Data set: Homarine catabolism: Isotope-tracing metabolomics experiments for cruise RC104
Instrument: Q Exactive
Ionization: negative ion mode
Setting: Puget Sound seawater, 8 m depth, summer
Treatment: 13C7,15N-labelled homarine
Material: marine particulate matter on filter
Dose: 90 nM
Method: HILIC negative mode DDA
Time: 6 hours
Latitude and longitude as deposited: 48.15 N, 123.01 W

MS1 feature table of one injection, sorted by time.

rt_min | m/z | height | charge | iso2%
10.58 | 92.0242 | 8.4e4 | - | -
10.58 | 131.0352 | 7.0e4 | - | -
10.58 | 148.0507 | 6.5e4 | - | -
10.58 | 140.9748 | 6.2e4 | - | -
10.58 | 65.0133 | 5.6e4 | - | -
10.58 | 286.8800 | 5.4e4 | - | -
10.58 | 133.0509 | 5.4e4 | - | -
10.58 | 95.0239 | 3.7e4 | - | -
10.58 | 69.0082 | 2.6e4 | - | -
10.58 | 66.0085 | 2.4e4 | - | -
10.58 | 96.9508 | 2.1e4 | - | -
10.58 | 116.0243 | 2.1e4 | - | -
10.58 | 104.0242 | 2.1e4 | - | -
10.58 | 80.0242 | 1.7e4 | - | -
10.58 | 197.9725 | 1.6e4 | - | -
10.60 | 87.9714 | 8.8e4 | - | -
10.60 | 195.9756 | 2.4e4 | - | -
10.60 | 212.8731 | 2.0e4 | - | -
10.60 | 211.2801 | 1.9e4 | - | -
10.60 | 96.7226 | 1.7e4 | - | -
10.60 | 116.9274 | 1.6e4 | - | -
10.60 | 152.0456 | 1.4e4 | - | -
10.62 | 89.9684 | 7.5e4 | - | -
10.62 | 184.0067 | 4.5e4 | - | -
10.64 | 99.9689 | 5.8e4 | - | -
10.64 | 142.9719 | 5.7e4 | - | -
10.64 | 123.9482 | 3.1e4 | - | -
10.64 | 112.9981 | 2.7e4 | - | -
10.64 | 125.9452 | 2.4e4 | - | -
10.64 | 108.0191 | 2.2e4 | - | -
10.64 | 150.8596 | 1.9e4 | - | -
10.64 | 132.9533 | 1.5e4 | - | -
10.64 | 94.9126 | 1.3e4 | - | -
10.66 | 164.8385 | 7.5e4 | - | -
10.66 | 116.0027 | 6.3e4 | - | -
10.66 | 160.8427 | 6.0e4 | - | -
10.66 | 96.9508 | 2.7e4 | - | -
10.66 | 91.9655 | 1.8e4 | - | -
10.66 | 108.9186 | 1.8e4 | - | -
10.66 | 119.0239 | 1.7e4 | - | -
